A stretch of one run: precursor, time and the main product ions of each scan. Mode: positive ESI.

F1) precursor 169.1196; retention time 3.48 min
81.0732: 126;
84.9608: 142;
93.0681: 134;
109.0658: 114;
109.0920: 130;
111.0800: 264;
111.1165: 205;
113.0555: 130;
116.9881: 114;
119.0487: 138;
123.0791: 335;
127.0641: 150;
137.0191: 181;
137.0935: 134;
141.1347: 217;
144.9572: 118;
166.0597: 130;
169.1208: 1000

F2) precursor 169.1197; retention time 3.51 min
79.0513: 96;
84.9577: 164;
85.0182: 107;
85.0977: 110;
109.0653: 200;
122.0518: 122;
123.0798: 376;
129.1246: 164;
132.9585: 102;
169.1199: 1000

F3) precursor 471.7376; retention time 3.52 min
86.0956: 893;
87.1025: 89;
110.0703: 190;
130.0652: 84;
132.0996: 1000;
159.0887: 183;
173.1295: 132;
177.0762: 81;
179.0827: 79;
225.0983: 81;
245.1877: 110;
296.1503: 205;
297.1532: 84;
306.1219: 215;
324.1379: 142;
349.6622: 129;
350.1510: 129;
397.1725: 86

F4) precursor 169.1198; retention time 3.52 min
79.0001: 160;
84.0789: 118;
85.0306: 83;
112.1125: 90;
117.0390: 83;
132.0818: 146;
137.0327: 316;
145.0873: 122;
151.0371: 118;
157.0537: 135;
159.1469: 66;
169.1190: 1000

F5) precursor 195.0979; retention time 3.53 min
97.9876: 53;
105.0710: 53;
106.9912: 88;
108.0850: 79;
125.0984: 75;
126.0619: 68;
131.0681: 51;
131.9825: 113;
135.0445: 216;
136.0754: 60;
136.1043: 68;
137.0646: 86;
138.0668: 311;
138.1058: 93;
142.0988: 88;
157.0061: 84;
161.0164: 86;
195.0955: 1000

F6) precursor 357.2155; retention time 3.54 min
81.0678: 59;
83.0637: 46;
104.1060: 38;
115.0407: 158;
123.1147: 175;
140.1435: 75;
143.0935: 445;
145.0485: 56;
159.0653: 170;
176.0909: 51;
184.1274: 45;
202.1071: 286;
206.1485: 38;
216.1237: 462;
217.1294: 59;
250.1547: 1000;
335.0217: 44;
357.2142: 623

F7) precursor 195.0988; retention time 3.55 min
84.9587: 52;
89.0579: 48;
107.0503: 45;
113.9395: 47;
135.0467: 63;
138.0625: 155;
139.0719: 95;
148.0535: 45;
149.0956: 61;
152.9766: 54;
159.0356: 49;
170.9777: 62;
177.0993: 52;
179.1033: 86;
181.0955: 64;
182.0985: 61;
189.0464: 58;
195.0980: 1000

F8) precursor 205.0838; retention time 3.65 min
84.9624: 83;
114.0932: 80;
124.0825: 112;
129.1288: 183;
144.9929: 90;
149.0713: 74;
162.0972: 109;
164.1189: 67;
168.9948: 141;
169.1214: 74;
181.1258: 103;
181.9533: 99;
205.0815: 1000

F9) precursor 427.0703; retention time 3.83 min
149.0204: 128;
170.0860: 112;
176.0295: 131;
189.0233: 219;
207.0341: 389;
225.0433: 400;
233.0145: 451;
233.0759: 1000;
243.0556: 376;
251.0231: 613;
252.0316: 141;
266.7930: 123;
269.0348: 875;
270.0336: 139;
287.0498: 421;
399.0418: 136;
422.4904: 117;
425.2407: 147

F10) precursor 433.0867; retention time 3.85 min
91.0115: 146;
113.0522: 112;
150.0230: 117;
177.0555: 218;
182.9834: 117;
193.0111: 107;
193.1044: 107;
194.9733: 120;
207.0303: 200;
237.1098: 320;
239.0296: 1000;
239.0748: 104;
239.1592: 117;
240.0330: 138;
241.1067: 104;
245.0152: 127;
258.0103: 114;
347.0658: 127

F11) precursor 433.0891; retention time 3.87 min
117.9982: 161;
135.1187: 154;
150.9305: 124;
183.0802: 154;
185.9835: 191;
188.9927: 117;
237.1054: 185;
239.0307: 1000;
240.0284: 201;
241.0328: 124;
241.1129: 141;
243.0655: 117;
253.1450: 158;
270.7764: 124;
273.0748: 117;
297.0206: 121;
301.1127: 138;
360.9946: 121

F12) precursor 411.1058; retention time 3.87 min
97.0215: 121;
109.0654: 110;
123.0401: 96;
157.0479: 96;
158.9040: 102;
166.0371: 115;
197.0581: 96;
217.0471: 1000;
229.9806: 110;
231.1023: 132;
233.0183: 168;
239.0369: 143;
239.1219: 118;
267.1419: 99;
269.0386: 151;
294.0483: 124;
309.9755: 126;
397.1904: 140

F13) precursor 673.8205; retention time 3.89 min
84.0442: 214;
86.0978: 211;
173.0714: 151;
196.1474: 141;
249.1058: 214;
367.2346: 194;
369.1628: 201;
379.0744: 147;
379.1731: 211;
385.4762: 164;
396.7291: 141;
454.1428: 151;
465.7122: 298;
465.7912: 154;
509.2505: 147;
622.0421: 164;
671.3397: 211;
673.8199: 1000

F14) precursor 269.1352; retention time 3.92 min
77.0042: 101;
98.9855: 99;
113.0564: 113;
135.0087: 124;
154.9837: 96;
200.0298: 121;
202.0301: 124;
211.0885: 135;
213.1576: 132;
216.9909: 127;
229.0220: 104;
231.0570: 110;
234.1266: 101;
239.1252: 104;
245.0531: 158;
249.0779: 180;
261.0617: 96;
269.1356: 1000

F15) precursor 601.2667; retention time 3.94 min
212.0987: 92;
224.1054: 78;
225.1036: 220;
227.1171: 310;
241.1274: 91;
255.1126: 912;
256.1147: 157;
257.1284: 78;
283.1090: 138;
285.1223: 399;
299.1394: 219;
300.1431: 113;
301.1171: 698;
301.1564: 343;
302.1215: 75;
302.1493: 106;
411.1533: 132;
601.2682: 1000

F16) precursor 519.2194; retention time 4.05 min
133.0628: 179;
166.1791: 140;
203.0911: 154;
242.0671: 143;
265.1594: 154;
267.1032: 143;
282.0794: 183;
293.1276: 147;
294.9222: 176;
331.2008: 165;
343.1898: 1000;
344.1823: 176;
443.9921: 161;
447.3883: 140;
458.2130: 186;
481.4208: 168;
498.4950: 330;
519.2156: 839

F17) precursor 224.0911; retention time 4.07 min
125.0580: 175;
133.0915: 125;
149.0859: 145;
150.0554: 125;
157.0872: 182;
159.9690: 198;
162.0618: 163;
166.0824: 137;
167.0588: 137;
181.0753: 179;
187.1051: 129;
191.2151: 148;
196.0989: 433;
197.0112: 160;
197.0650: 156;
197.0973: 141;
199.0338: 163;
224.0902: 1000

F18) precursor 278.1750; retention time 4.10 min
103.0546: 38;
118.0600: 34;
119.0759: 50;
120.0819: 54;
204.1773: 35;
214.1568: 116;
215.1599: 31;
219.0208: 31;
232.1698: 1000;
233.1725: 293;
278.1761: 767

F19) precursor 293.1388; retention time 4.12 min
99.0809: 380;
197.1096: 245;
198.1171: 259;
211.0244: 384;
211.0864: 384;
213.1044: 444;
224.1073: 394;
225.1000: 500;
227.1153: 366;
233.0799: 241;
253.1160: 236;
256.1339: 227;
265.1238: 227;
268.1235: 245;
279.1372: 310;
287.1360: 616;
291.1221: 273;
293.1368: 1000

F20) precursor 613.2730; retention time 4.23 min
86.0949: 71;
104.1063: 79;
184.0741: 90;
225.1269: 70;
231.0956: 90;
255.1174: 63;
277.1211: 55;
280.1306: 58;
337.1125: 62;
357.1897: 63;
377.1806: 61;
412.6982: 304;
413.2017: 244;
413.6998: 70;
448.6871: 194;
449.2028: 106;
610.3379: 138;
613.2739: 1000

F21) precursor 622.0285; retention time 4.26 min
206.9633: 17;
212.9146: 23;
227.9240: 24;
228.9064: 23;
229.9181: 20;
246.9259: 26;
254.9252: 24;
274.9309: 17;
289.9435: 17;
290.9230: 19;
393.9722: 29;
415.9767: 20;
477.9948: 37;
540.0066: 105;
541.0026: 17;
558.0060: 26;
582.9745: 30;
622.0298: 1000

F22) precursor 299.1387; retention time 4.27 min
94.0634: 174;
115.0756: 208;
123.0344: 151;
130.0637: 140;
163.0326: 148;
170.0835: 235;
196.9220: 201;
197.1091: 379;
209.0679: 151;
210.1225: 163;
211.1203: 277;
222.9710: 140;
225.0996: 439;
239.1149: 322;
271.1406: 216;
279.2321: 167;
292.1372: 151;
299.1406: 1000

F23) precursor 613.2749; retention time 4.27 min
120.0817: 197;
184.0749: 1000;
280.1441: 201;
301.1165: 286;
355.1857: 201;
393.2284: 226;
448.6968: 244;
449.2055: 222;
484.2212: 209;
504.7906: 201;
574.2358: 248;
574.6898: 201;
591.2932: 231;
591.9489: 291;
592.3101: 214;
610.3284: 449;
611.3298: 261;
613.2678: 585

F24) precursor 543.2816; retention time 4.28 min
84.0793: 292;
120.0796: 227;
141.0162: 627;
145.1012: 219;
159.0289: 190;
253.2077: 243;
271.2097: 458;
313.2187: 215;
315.0955: 215;
331.2290: 1000;
332.2193: 296;
347.2244: 316;
349.2417: 356;
365.2339: 312;
489.2450: 247;
498.4924: 510;
507.4927: 247;
520.5318: 182

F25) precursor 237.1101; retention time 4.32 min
84.9594: 145;
93.0725: 229;
101.0596: 149;
109.0312: 149;
123.0812: 187;
139.0035: 168;
139.1104: 238;
140.9997: 168;
152.0747: 192;
163.0624: 149;
166.0849: 168;
192.8977: 187;
195.0210: 154;
219.0796: 164;
221.0584: 220;
221.1179: 182;
232.9551: 182;
237.1140: 1000

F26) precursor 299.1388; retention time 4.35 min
124.0870: 111;
156.0749: 118;
180.0781: 118;
187.0347: 123;
190.0659: 113;
195.1043: 136;
196.1010: 129;
197.1056: 121;
211.0524: 126;
221.0443: 121;
231.0860: 111;
240.0872: 111;
256.1234: 123;
257.9771: 144;
265.1481: 149;
279.0998: 136;
295.0567: 118;
299.1351: 1000

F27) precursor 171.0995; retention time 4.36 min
79.0040: 76;
81.0595: 48;
83.0865: 158;
106.0167: 127;
111.1168: 130;
115.0539: 56;
123.0141: 90;
123.1137: 96;
125.0948: 104;
129.9880: 65;
131.9324: 65;
134.1039: 90;
135.0117: 101;
147.0069: 73;
153.1337: 96;
171.1022: 1000

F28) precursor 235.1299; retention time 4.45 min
85.0912: 50;
109.1024: 36;
143.0743: 44;
146.0981: 51;
151.9418: 80;
159.9891: 46;
176.0714: 46;
176.9987: 40;
177.0226: 48;
177.1174: 42;
178.1137: 50;
184.0788: 46;
189.0658: 44;
196.9347: 50;
217.0758: 54;
217.1271: 65;
230.0014: 59;
235.1319: 1000

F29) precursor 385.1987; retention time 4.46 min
98.0942: 157;
123.0386: 140;
130.0735: 140;
137.0955: 187;
171.0632: 149;
171.1007: 149;
193.0255: 179;
197.1131: 153;
205.0818: 187;
218.9813: 145;
222.0515: 162;
223.0957: 174;
233.1889: 247;
237.1127: 285;
327.1962: 162;
333.1519: 179;
341.0328: 149;
385.2024: 1000

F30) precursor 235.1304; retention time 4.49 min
105.0347: 86;
107.9268: 91;
109.0535: 84;
145.0935: 63;
150.9350: 88;
150.9821: 63;
151.1138: 84;
171.0122: 65;
171.1114: 65;
177.0268: 95;
179.9220: 60;
180.0416: 56;
192.9766: 70;
195.0355: 74;
214.1026: 81;
225.0507: 100;
229.0361: 93;
235.1326: 1000

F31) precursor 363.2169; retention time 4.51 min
97.0613: 147;
112.0424: 168;
121.0639: 467;
147.1157: 147;
159.1140: 171;
163.1128: 395;
164.1206: 135;
171.0798: 180;
187.1131: 126;
189.1799: 144;
202.1091: 195;
210.0963: 129;
230.0721: 147;
251.1779: 159;
259.1624: 135;
361.2050: 1000;
361.2806: 129;
363.2179: 883

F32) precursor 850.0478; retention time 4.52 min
120.0815: 110;
185.9441: 75;
195.0806: 92;
225.9380: 72;
227.9346: 69;
247.0659: 75;
272.9492: 69;
354.1429: 92;
407.0893: 85;
629.2289: 74;
778.2305: 115;
803.1687: 70;
807.9305: 99;
808.0049: 1000;
809.0070: 137;
846.2625: 70;
846.4291: 80;
850.0493: 92

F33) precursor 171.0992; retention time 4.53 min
84.9614: 141;
99.0768: 79;
106.0771: 102;
113.0962: 116;
118.9616: 133;
126.9977: 48;
128.9697: 104;
130.9989: 68;
140.0609: 99;
143.9917: 141;
146.0258: 102;
156.9561: 73;
171.1006: 1000

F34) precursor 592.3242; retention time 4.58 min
104.1068: 704;
125.0000: 247;
171.1149: 242;
184.0706: 1000;
185.0744: 184;
189.1659: 184;
250.0016: 202;
343.1606: 466;
345.1205: 193;
400.0226: 292;
420.0277: 224;
554.0394: 251;
574.3175: 372;
576.1134: 220;
576.3177: 502;
589.2994: 211;
590.2669: 314;
592.3281: 865

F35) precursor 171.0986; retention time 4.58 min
97.1026: 149;
101.0609: 169;
106.0027: 64;
108.9405: 108;
117.9591: 95;
125.0948: 132;
138.0676: 81;
147.0841: 278;
152.9308: 115;
154.9683: 132;
155.0573: 112;
157.0700: 156;
159.0137: 159;
163.0770: 203;
171.0993: 1000

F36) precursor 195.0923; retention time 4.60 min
95.0800: 102;
109.1031: 153;
111.0889: 131;
114.0066: 135;
119.0756: 175;
123.0807: 168;
124.0786: 109;
127.1144: 131;
135.0442: 296;
136.0378: 128;
137.0951: 204;
138.0523: 285;
142.9413: 172;
153.0432: 303;
168.0635: 128;
181.0720: 380;
187.9728: 120;
195.0904: 1000

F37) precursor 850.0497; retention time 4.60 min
183.1496: 129;
203.1010: 186;
245.9336: 154;
247.9266: 123;
369.1635: 123;
485.9195: 126;
537.2294: 117;
598.1617: 120;
643.4695: 200;
756.7562: 149;
769.5953: 117;
771.3598: 126;
808.0070: 1000;
809.0096: 229;
810.0939: 123;
840.3274: 171;
845.6387: 140;
847.6879: 157

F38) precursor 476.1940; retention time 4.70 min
90.9484: 111;
131.0441: 111;
133.1001: 127;
134.1046: 122;
161.0606: 114;
175.1539: 106;
187.0783: 194;
197.0574: 114;
215.0694: 114;
227.0620: 106;
245.0746: 127;
264.0928: 117;
300.1606: 1000;
301.1616: 376;
327.1476: 111;
349.6745: 117;
430.3176: 150;
473.1819: 114

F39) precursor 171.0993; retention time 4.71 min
84.9602: 68;
90.9012: 61;
93.0698: 70;
95.0872: 75;
102.9480: 100;
109.0870: 48;
110.9302: 73;
115.0771: 95;
115.1104: 84;
128.9886: 70;
130.0094: 73;
130.0681: 73;
150.0156: 59;
150.9534: 80;
153.0040: 61;
153.1275: 132;
171.0998: 1000

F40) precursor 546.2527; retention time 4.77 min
131.0869: 131;
154.0619: 366;
160.1246: 172;
182.0577: 131;
197.0815: 1000;
198.0795: 258;
212.9119: 134;
216.9139: 138;
243.0725: 157;
244.9174: 160;
254.1684: 142;
255.0241: 146;
255.2152: 149;
269.1428: 183;
335.1817: 198;
342.1319: 146;
344.3717: 149;
375.1800: 455

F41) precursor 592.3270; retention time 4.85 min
104.1076: 301;
124.9990: 160;
157.1004: 103;
184.0737: 1000;
189.0860: 137;
195.0745: 85;
259.1118: 95;
285.1256: 105;
322.1301: 103;
364.1750: 81;
500.1716: 91;
559.3226: 83;
566.3165: 115;
574.3083: 259;
578.3391: 93;
586.4959: 89;
590.3056: 260;
592.3282: 234

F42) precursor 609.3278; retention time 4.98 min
104.1057: 201;
164.0691: 110;
180.1029: 907;
181.1039: 147;
184.0737: 598;
246.1382: 113;
255.1235: 127;
303.1685: 1000;
304.1722: 284;
359.1646: 120;
375.2306: 123;
449.8126: 127;
484.2416: 118;
490.0221: 154;
517.1671: 135;
546.3399: 137;
549.0550: 115;
609.3265: 203

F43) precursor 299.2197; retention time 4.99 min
100.0742: 71;
118.0825: 50;
121.0630: 50;
128.0694: 372;
142.0865: 193;
146.9714: 57;
173.1298: 50;
180.0714: 48;
185.0795: 48;
188.0915: 245;
201.0090: 61;
209.0473: 48;
217.0806: 50;
237.1247: 50;
239.1279: 58;
261.1821: 52;
263.1631: 50;
299.2209: 1000

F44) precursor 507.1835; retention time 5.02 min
113.9643: 173;
154.9292: 247;
177.9498: 134;
190.9531: 156;
315.1982: 167;
327.1590: 335;
343.1316: 180;
345.1747: 171;
361.1436: 182;
363.1798: 182;
407.1279: 169;
441.1010: 147;
443.1417: 1000;
444.1370: 136;
459.1183: 167;
461.1497: 165;
464.1197: 125;
484.1856: 180

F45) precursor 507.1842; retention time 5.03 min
113.9641: 146;
131.0826: 133;
131.9728: 105;
136.9241: 119;
153.1102: 110;
172.9406: 137;
232.9747: 172;
233.0101: 112;
253.1974: 146;
327.1572: 126;
345.1692: 240;
363.1876: 208;
425.1373: 208;
443.1376: 1000;
444.1448: 172;
446.1384: 101;
459.1174: 151;
484.1751: 153

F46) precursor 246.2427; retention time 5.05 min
84.9603: 60;
88.0759: 85;
93.0698: 73;
116.9332: 62;
153.1293: 85;
173.0919: 101;
182.9638: 69;
191.0508: 87;
203.1113: 67;
207.0986: 93;
209.0381: 75;
211.1455: 97;
213.0658: 85;
223.0426: 60;
231.1726: 65;
234.1062: 62;
238.0506: 83;
246.2447: 1000

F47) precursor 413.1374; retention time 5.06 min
100.9932: 117;
142.9408: 1000;
147.1084: 117;
155.0714: 114;
156.0910: 155;
160.9494: 114;
161.1365: 141;
173.1307: 155;
195.0787: 135;
237.9580: 132;
253.1937: 161;
254.1979: 273;
269.1186: 144;
297.2212: 132;
343.1858: 147;
352.1687: 320;
358.2098: 114;
413.1350: 414

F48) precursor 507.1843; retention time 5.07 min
99.0410: 225;
113.9648: 280;
136.9230: 568;
195.9572: 326;
271.2044: 199;
309.1545: 496;
327.1652: 322;
329.1710: 534;
343.1375: 271;
407.1268: 470;
425.1512: 212;
441.1028: 343;
443.1380: 1000;
444.1428: 292;
459.1294: 390;
484.1773: 390;
485.1853: 208;
505.2058: 619

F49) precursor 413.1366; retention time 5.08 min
105.0715: 210;
110.0724: 161;
136.1203: 169;
142.9376: 1000;
145.1035: 218;
156.9795: 152;
213.1649: 235;
217.1541: 161;
253.1960: 185;
254.2015: 593;
271.2063: 354;
276.9049: 161;
285.1299: 152;
312.0349: 177;
312.1377: 169;
352.1635: 342;
370.1381: 152;
413.1331: 391

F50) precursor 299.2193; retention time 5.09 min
91.0530: 88;
100.9840: 62;
101.0567: 62;
137.0921: 65;
138.1342: 69;
145.0994: 79;
155.0803: 93;
163.0731: 139;
165.1531: 86;
179.1033: 90;
188.0879: 72;
199.1440: 76;
240.1608: 86;
241.0964: 74;
249.1857: 95;
281.1328: 79;
283.1729: 81;
299.2227: 1000

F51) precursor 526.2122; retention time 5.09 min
136.9207: 436;
172.9438: 264;
183.1134: 123;
193.0931: 183;
213.9742: 117;
253.1921: 153;
271.2151: 159;
275.1396: 138;
299.1335: 213;
304.2082: 132;
310.0797: 126;
407.1163: 141;
423.0844: 132;
425.1407: 297;
443.1389: 1000;
461.1509: 249;
484.1492: 189;
485.1738: 156

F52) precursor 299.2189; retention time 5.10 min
98.9849: 66;
115.0727: 80;
148.0473: 53;
159.0799: 57;
170.1248: 55;
181.0170: 78;
181.1576: 66;
193.0200: 57;
197.1195: 168;
207.0921: 84;
213.1208: 68;
217.8754: 57;
223.9062: 76;
225.1678: 92;
239.0993: 64;
240.2537: 78;
266.0487: 94;
299.2161: 1000

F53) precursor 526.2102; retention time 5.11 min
78.9971: 247;
113.0624: 196;
157.1193: 234;
164.9193: 243;
169.0992: 196;
196.9529: 162;
212.9766: 234;
214.9787: 200;
255.2037: 196;
303.1378: 162;
318.2199: 196;
335.2268: 162;
363.8848: 166;
425.1224: 383;
443.1442: 1000;
484.1581: 247;
502.1814: 362;
507.1935: 264

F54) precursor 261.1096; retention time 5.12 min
128.0038: 68;
136.0468: 77;
146.0797: 100;
163.0015: 179;
163.0379: 79;
173.0134: 93;
175.0645: 73;
176.9819: 84;
188.9632: 109;
190.9890: 68;
192.9487: 77;
196.1120: 86;
221.1122: 120;
223.0468: 70;
230.0312: 102;
239.0361: 68;
259.1521: 79;
261.1111: 1000

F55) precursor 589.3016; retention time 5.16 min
104.1066: 173;
148.0059: 122;
184.0720: 899;
299.1395: 119;
331.1863: 105;
333.1789: 242;
334.1884: 99;
346.1903: 482;
347.1902: 102;
348.2035: 157;
392.2109: 99;
406.2057: 107;
407.2162: 99;
423.2389: 97;
464.2222: 504;
465.2222: 396;
574.3127: 173;
589.3038: 1000

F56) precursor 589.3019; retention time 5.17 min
104.1070: 257;
124.9996: 148;
184.0727: 480;
211.1246: 84;
280.7789: 88;
333.1842: 119;
346.1920: 244;
348.2103: 110;
404.1929: 64;
406.2113: 181;
421.2322: 88;
447.2181: 71;
464.2134: 306;
465.2229: 243;
466.2263: 101;
574.3145: 113;
587.2820: 99;
589.2974: 1000

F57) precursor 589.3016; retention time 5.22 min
104.1087: 158;
184.0723: 966;
318.1513: 121;
333.1865: 108;
346.1888: 380;
347.1920: 234;
348.2041: 233;
349.2022: 123;
355.2589: 124;
356.2703: 153;
392.2001: 135;
406.2119: 197;
448.2191: 114;
464.2251: 384;
465.2220: 513;
466.2277: 112;
587.2930: 99;
589.2978: 1000

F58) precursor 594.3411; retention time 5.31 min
85.0286: 114;
104.1057: 276;
142.9364: 76;
184.0739: 1000;
197.0869: 80;
271.1282: 93;
297.1653: 116;
299.1399: 196;
320.1454: 99;
339.2574: 108;
369.1846: 99;
416.3253: 86;
417.3484: 116;
557.3234: 78;
574.3159: 184;
576.3271: 221;
592.3659: 627;
594.3480: 517

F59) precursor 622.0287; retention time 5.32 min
104.1056: 31;
184.0724: 24;
225.9305: 37;
241.9432: 34;
267.9424: 34;
274.9338: 31;
288.9372: 25;
289.9426: 35;
331.9501: 24;
351.9591: 39;
393.9737: 46;
455.9884: 33;
457.9815: 26;
475.9910: 44;
477.9922: 38;
540.0059: 112;
558.0046: 31;
622.0310: 1000

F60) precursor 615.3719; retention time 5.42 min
85.0273: 216;
86.0972: 357;
104.1063: 382;
123.1211: 226;
129.0920: 317;
184.0740: 402;
187.1472: 296;
243.1131: 422;
247.0615: 362;
253.1930: 211;
255.1109: 402;
301.1129: 221;
303.1652: 221;
385.3085: 1000;
403.3162: 558;
414.3106: 261;
442.3562: 246;
582.2635: 271

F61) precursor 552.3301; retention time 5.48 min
104.1059: 457;
119.0847: 44;
124.9985: 58;
148.9016: 46;
184.0726: 1000;
185.0767: 84;
210.9616: 49;
258.1131: 74;
412.2075: 52;
421.0389: 50;
452.2366: 47;
455.3044: 44;
463.1978: 47;
465.7079: 52;
495.7649: 58;
519.1575: 42;
534.3212: 125;
552.3239: 759

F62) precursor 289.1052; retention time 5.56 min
106.0727: 79;
120.0959: 123;
131.9318: 94;
141.0889: 94;
144.0010: 87;
148.0444: 102;
171.0036: 81;
173.0854: 81;
175.0148: 178;
205.0075: 92;
207.1159: 84;
207.1480: 92;
229.0516: 84;
231.0801: 81;
235.2089: 66;
248.1035: 110;
280.1595: 97;
289.1083: 1000

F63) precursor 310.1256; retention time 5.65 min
82.0751: 43;
93.0692: 48;
98.9883: 30;
107.0836: 32;
123.1178: 250;
124.1220: 44;
125.0944: 30;
141.0154: 568;
142.0158: 83;
156.0370: 34;
193.0011: 31;
200.8568: 28;
254.0756: 55;
263.1253: 498;
264.1302: 118;
288.0611: 36;
308.2136: 45;
310.1272: 1000

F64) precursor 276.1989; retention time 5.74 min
83.0866: 75;
95.0862: 93;
97.1027: 64;
137.1340: 38;
140.1487: 33;
163.1509: 206;
164.1535: 89;
168.9785: 32;
176.0272: 32;
181.1609: 237;
199.1696: 79;
201.0432: 287;
219.0575: 93;
259.0919: 36;
259.1390: 42;
259.1730: 1000;
260.1774: 140;
276.1996: 96

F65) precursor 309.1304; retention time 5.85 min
98.9846: 135;
113.0613: 142;
170.0158: 176;
180.9607: 139;
202.1116: 154;
203.1086: 225;
207.0121: 139;
213.1321: 142;
221.1102: 135;
238.0957: 165;
247.0828: 146;
259.0917: 150;
263.1375: 142;
290.1439: 146;
293.1896: 198;
301.1234: 183;
307.1902: 225;
309.1306: 1000

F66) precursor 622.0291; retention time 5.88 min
225.9282: 35;
227.9266: 53;
229.9171: 36;
245.9404: 88;
269.9370: 67;
289.9406: 48;
290.9298: 57;
309.9547: 41;
311.9445: 39;
347.9706: 31;
351.9566: 49;
393.9714: 48;
415.9846: 30;
477.9878: 67;
540.0073: 126;
558.0071: 40;
620.3962: 44;
622.0297: 1000

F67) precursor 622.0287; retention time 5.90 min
141.0188: 25;
184.0731: 28;
227.9294: 49;
228.9191: 24;
252.9303: 28;
274.9312: 31;
290.9310: 27;
311.9465: 27;
325.1193: 84;
393.9719: 42;
444.3701: 105;
447.3146: 25;
455.9926: 59;
477.9856: 70;
540.0058: 146;
558.0195: 48;
620.4028: 26;
622.0290: 1000

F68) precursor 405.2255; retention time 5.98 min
79.0538: 117;
95.0898: 160;
119.0486: 140;
120.0619: 143;
133.1019: 220;
137.1360: 150;
187.1086: 127;
188.0039: 123;
194.0676: 117;
209.0747: 117;
254.0683: 147;
267.1066: 120;
303.1964: 163;
309.1490: 213;
323.1197: 150;
335.1604: 137;
403.1925: 133;
405.2265: 1000

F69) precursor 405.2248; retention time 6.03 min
79.0528: 112;
99.0802: 101;
119.0478: 187;
136.9212: 109;
142.0788: 106;
155.8891: 101;
170.1544: 129;
177.0235: 187;
184.0696: 187;
191.9946: 109;
216.1084: 98;
219.1802: 106;
288.1526: 101;
293.9539: 137;
328.0971: 131;
330.9009: 120;
371.1627: 129;
405.2235: 1000

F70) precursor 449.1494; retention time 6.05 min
120.0674: 151;
141.0704: 134;
149.0553: 144;
167.0201: 148;
199.0314: 144;
247.0678: 137;
253.1517: 144;
255.1756: 151;
305.1760: 141;
337.0239: 503;
338.0307: 162;
338.8678: 166;
343.1399: 158;
349.2024: 148;
393.0844: 1000;
394.0899: 338;
408.1996: 176;
449.1542: 475

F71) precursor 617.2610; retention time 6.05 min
81.0708: 349;
141.0222: 354;
184.0780: 394;
227.1154: 326;
269.9318: 451;
288.9316: 509;
351.9645: 428;
385.3429: 326;
402.3103: 366;
402.3443: 1000;
540.0200: 583;
558.0116: 337;
558.0483: 349;
578.3848: 360;
599.2455: 486;
600.2377: 463;
601.2557: 457;
617.2668: 806

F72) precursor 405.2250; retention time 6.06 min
95.0855: 32;
100.0760: 32;
105.0714: 58;
123.1162: 32;
129.0545: 33;
135.0352: 34;
145.0506: 36;
147.0809: 38;
225.0522: 33;
227.1286: 40;
275.0456: 42;
275.1660: 38;
313.1267: 58;
345.0982: 37;
371.2291: 48;
387.1646: 56;
403.2144: 71;
405.2265: 1000

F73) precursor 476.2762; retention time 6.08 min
81.0651: 216;
90.0552: 161;
132.0535: 237;
133.1053: 148;
145.1031: 144;
159.0029: 153;
176.0666: 161;
216.0619: 259;
261.2101: 165;
317.2480: 178;
335.2548: 1000;
359.2841: 169;
379.2146: 153;
386.0442: 195;
389.1945: 195;
390.1269: 157;
391.1566: 191;
476.2806: 305

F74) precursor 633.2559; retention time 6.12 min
146.0579: 85;
211.1249: 87;
213.1257: 87;
239.1168: 96;
240.1286: 88;
251.1128: 120;
255.1146: 92;
271.1454: 98;
273.1221: 137;
299.1375: 648;
300.1454: 199;
327.1345: 82;
354.1542: 81;
410.1684: 114;
427.1493: 84;
430.1677: 84;
629.1799: 103;
633.2530: 1000

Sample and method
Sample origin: Homo sapiens
MS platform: maXis 4G
Preparation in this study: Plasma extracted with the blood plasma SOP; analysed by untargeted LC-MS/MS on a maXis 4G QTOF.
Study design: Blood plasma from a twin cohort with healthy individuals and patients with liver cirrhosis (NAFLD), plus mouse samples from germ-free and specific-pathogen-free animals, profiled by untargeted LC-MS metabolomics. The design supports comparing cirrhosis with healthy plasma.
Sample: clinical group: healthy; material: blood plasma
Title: Nobel twin study blood plasma
